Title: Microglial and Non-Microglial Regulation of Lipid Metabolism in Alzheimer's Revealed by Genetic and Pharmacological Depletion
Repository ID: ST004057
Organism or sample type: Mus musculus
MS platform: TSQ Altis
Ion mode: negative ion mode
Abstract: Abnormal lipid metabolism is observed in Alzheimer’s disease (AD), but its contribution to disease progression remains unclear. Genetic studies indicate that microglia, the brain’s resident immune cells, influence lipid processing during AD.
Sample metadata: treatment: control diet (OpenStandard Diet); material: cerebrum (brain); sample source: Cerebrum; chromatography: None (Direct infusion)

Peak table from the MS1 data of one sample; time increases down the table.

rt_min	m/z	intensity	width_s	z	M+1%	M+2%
0.05	574.2	7.4e3	3	-	-	-
0.05	597.2	6.8e3	4	-	-	-
0.06	743.6	3.5e4	3	-	-	-
0.06	854.6	3.0e4	3	1	86	-
0.06	545.4	2.8e4	3	-	-	-
0.06	650.5	2.3e4	3	1	36	-
0.06	513.2	2.2e4	3	-	-	-
0.06	852.7	2.2e4	3	-	-	-
0.06	759.6	2.1e4	3	-	-	-
0.06	757.3	2.1e4	3	-	-	-
0.06	645.0	2.1e4	3	-	-	-
0.06	739.5	2.0e4	3	-	-	-
0.06	622.5	2.0e4	4	-	-	-
0.06	515.4	1.8e4	2	-	-	-
0.06	599.6	1.5e4	6	-	-	-
0.06	847.5	1.4e4	3	-	-	-
0.06	920.8	1.4e4	2	-	-	-
0.06	571.3	1.4e4	4	-	-	-
0.06	898.5	1.2e4	6	-	-	-
0.06	893.8	1.2e4	3	-	-	-
0.06	968.4	1.2e4	4	-	-	-
0.06	975.7	1.1e4	3	-	-	-
0.07	736.3	5.2e4	3	-	-	-
0.07	786.5	4.2e4	5	-	-	-
0.07	514.4	2.4e4	3	-	-	-
0.07	952.9	2.3e4	4	-	-	-
0.07	753.7	2.2e4	4	-	-	-
0.07	510.4	1.9e4	4	-	-	-
0.07	781.5	1.8e4	3	-	-	-
0.07	685.5	1.7e4	3	-	-	-
0.07	928.3	1.7e4	3	-	-	-
0.07	984.4	1.5e4	4	-	-	-
0.07	713.1	1.4e4	2	-	-	-
0.07	598.5	1.4e4	4	-	-	-
0.07	936.6	1.4e4	5	-	-	-
0.07	550.2	7.5e3	2	-	-	-
0.07	998.8	6.6e3	3	-	-	-
0.08	869.5	4.1e4	3	1	61	-
0.08	825.5	3.5e4	3	-	-	-
0.08	842.6	3.1e4	5	-	-	-
0.08	872.8	2.8e4	3	-	-	-
0.08	568.4	2.7e4	3	-	-	-
0.08	505.4	2.4e4	2	-	-	-
0.08	735.7	2.3e4	3	-	-	-
0.08	970.8	1.9e4	3	-	-	-
0.08	546.3	1.8e4	2	-	-	-
0.08	547.2	1.7e4	2	-	-	-
0.08	516.3	1.6e4	3	-	-	-
0.08	629.0	1.3e4	3	-	-	-
0.08	984.8	1.2e4	5	-	-	-
0.08	637.4	1.2e4	2	-	-	-
0.08	973.6	9.4e3	2	-	-	-
0.08	955.6	9.1e3	11	-	-	-
0.08	643.4	6.9e3	3	-	-	-
0.08	504.3	5.7e3	4	-	-	-
0.08	724.4	5.6e4	2	-	-	-
0.08	808.7	3.7e4	2	-	-	-
0.08	892.6	3.4e4	3	-	-	-
0.08	876.7	3.3e4	3	-	-	-
0.08	833.5	3.2e4	6	-	-	-
0.08	500.3	3.2e4	2	-	-	-
0.08	554.2	3.2e4	5	-	-	-
0.08	828.3	2.5e4	4	-	-	-
0.08	691.1	2.4e4	4	-	-	-
0.08	552.1	2.4e4	4	-	-	-
0.08	586.4	2.2e4	4	-	-	-
0.08	875.8	2.1e4	4	-	-	-
0.08	539.3	2.1e4	3	1	46	-
0.08	623.4	1.9e4	5	-	-	-
0.08	732.6	1.8e4	5	-	-	-
0.08	771.8	1.6e4	3	-	-	-
0.08	696.5	1.5e4	3	-	-	-
0.08	677.5	1.5e4	2	-	-	-
0.08	918.9	1.5e4	3	-	-	-
0.08	618.5	1.0e4	4	-	-	-
0.09	850.6	3.8e4	2	1	56	-
0.09	755.5	3.4e4	3	-	-	-
0.09	792.0	3.0e4	3	-	-	-
0.09	799.5	2.5e4	3	-	-	-
0.09	670.4	2.5e4	5	-	-	-
0.09	828.7	2.1e4	4	-	-	-
0.09	976.9	2.0e4	3	-	-	-
0.09	608.5	1.8e4	5	-	-	-
0.09	603.9	1.7e4	2	-	-	-
0.09	833.3	1.7e4	4	-	-	-
0.09	962.1	1.5e4	2	-	-	-
0.09	839.5	1.5e4	8	-	-	-
0.09	964.5	1.3e4	8	1	53	-
0.09	689.3	1.3e4	6	-	-	-
0.09	956.3	1.2e4	4	-	-	-
0.09	962.7	1.2e4	5	-	-	-
0.09	645.5	1.1e4	2	-	-	-
0.09	653.8	1.0e4	5	-	-	-
0.09	734.8	8.2e3	5	-	-	-
0.09	960.6	5.2e3	8	-	-	-
0.10	694.5	4.8e4	3	-	-	-
0.10	501.1	4.3e4	3	-	-	-
0.10	818.6	3.8e4	3	-	-	-
0.10	794.1	3.4e4	4	-	-	-
0.10	613.6	2.9e4	2	-	-	-
0.10	646.2	2.4e4	4	-	-	-
0.10	690.4	2.2e4	5	-	-	-
0.10	657.4	1.9e4	5	-	-	-
0.10	652.5	1.9e4	4	-	-	-
0.10	629.6	1.8e4	2	-	-	-
0.10	882.8	1.8e4	6	-	-	-
0.10	967.7	1.8e4	4	-	-	-
0.10	529.0	1.4e4	5	-	-	-
0.10	930.9	1.2e4	5	-	-	-
0.10	661.3	1.2e4	6	-	-	-
0.10	996.6	1.0e4	4	-	-	-
0.10	972.7	9.8e3	3	-	-	-
0.10	595.6	9.2e3	3	-	-	-
0.10	995.8	7.4e3	5	-	-	-
0.11	745.6	4.7e4	3	-	-	-
0.11	878.6	3.7e4	2	-	-	-
0.11	868.6	3.3e4	5	-	-	-
0.11	522.2	3.1e4	3	1	50	-
0.11	806.7	2.6e4	6	1	51	-
0.11	659.5	2.6e4	10	-	-	-
0.11	915.6	2.4e4	4	-	-	-
0.11	640.2	2.1e4	3	-	-	-
0.11	784.8	2.0e4	3	1	53	-
0.11	576.5	2.0e4	3	-	-	-
0.11	914.6	2.0e4	3	-	-	-
0.11	704.5	1.7e4	3	1	58	-
0.11	922.8	1.6e4	5	-	-	-
0.11	644.4	1.6e4	4	-	-	-
0.11	521.5	1.6e4	2	-	-	-
0.11	939.5	1.6e4	6	-	-	-
0.11	508.4	1.5e4	4	-	-	-
0.11	838.2	1.1e4	4	-	-	-
0.11	588.4	1.1e4	2	-	-	-
0.11	961.0	7.9e3	3	-	-	-
0.12	782.5	5.0e4	3	1	46	-
0.12	722.5	4.9e4	2	1	42	-
0.12	817.7	3.4e4	6	-	-	-
0.12	754.6	3.4e4	3	-	-	-
0.12	821.7	3.3e4	8	-	-	-
0.12	600.6	3.0e4	5	-	-	-
0.12	908.6	2.3e4	3	-	-	-
0.12	910.6	2.0e4	3	1	69	-
0.12	912.5	1.9e4	3	-	-	-
0.12	882.3	1.8e4	4	-	-	-
0.12	853.9	1.8e4	3	-	-	-
0.12	604.2	1.7e4	2	-	-	-
0.12	665.7	1.7e4	3	-	-	-
0.12	674.3	1.6e4	6	-	-	-
0.12	651.4	1.6e4	5	-	-	-
0.12	592.3	1.5e4	5	1	48	-
0.12	650.2	1.4e4	8	-	-	-
0.12	509.4	1.4e4	7	-	-	-
0.12	997.6	1.1e4	5	-	-	-
0.12	977.8	9.7e3	7	-	-	-
0.12	918.6	9.4e3	5	-	-	-
0.12	597.6	9.1e3	5	-	-	-
0.12	542.2	9.0e3	3	-	-	-
0.12	974.8	8.4e3	8	-	-	-
0.12	533.4	7.8e3	5	-	-	-
0.12	993.7	6.6e3	5	-	-	-
0.13	788.6	6.6e4	11	-	-	-
0.13	718.3	4.2e4	5	-	-	-
0.13	874.7	4.2e4	4	-	-	-
0.13	721.7	3.6e4	2	-	-	-
0.13	804.6	3.6e4	5	1	80	-
0.13	896.5	3.4e4	4	-	-	-
0.13	737.5	3.3e4	3	-	-	-
0.13	851.8	3.1e4	4	-	-	-
0.13	813.7	2.6e4	3	-	-	-
0.13	623.9	2.3e4	5	-	-	-
0.13	812.8	2.3e4	4	-	-	-
0.13	620.3	2.2e4	8	-	-	-
0.13	634.3	2.1e4	3	-	-	-
0.13	543.5	2.0e4	6	-	-	-
0.13	891.7	2.0e4	2	-	-	-
0.13	603.4	1.7e4	3	-	-	-
0.13	569.4	1.6e4	6	-	-	-
0.13	922.4	1.5e4	2	-	-	-
0.13	819.6	1.4e4	3	-	-	-
0.13	689.7	1.1e4	6	-	-	-
0.13	585.8	1.0e4	4	-	-	-
0.13	511.2	9.6e3	4	-	-	-
0.13	656.4	2.6e4	5	-	-	-
0.13	834.0	2.6e4	4	-	-	-
0.13	814.4	2.6e4	7	1	40	-
0.13	900.6	2.5e4	5	-	-	-
0.13	830.5	2.5e4	4	-	-	-
0.13	649.6	2.1e4	2	-	-	-
0.13	717.3	2.1e4	4	-	-	-
0.13	904.7	2.0e4	5	-	-	-
0.13	537.4	1.8e4	6	-	-	-
0.13	531.3	1.8e4	3	-	-	-
0.13	944.7	1.5e4	5	-	-	-
0.13	968.7	1.5e4	3	-	-	-
0.13	625.3	1.4e4	7	-	-	-
0.13	893.8	1.4e4	4	-	-	-
0.13	673.5	1.3e4	4	-	-	-
0.13	959.4	1.2e4	2	-	-	-
0.13	912.9	1.0e4	5	-	-	-
0.13	935.6	9.7e3	7	-	-	-
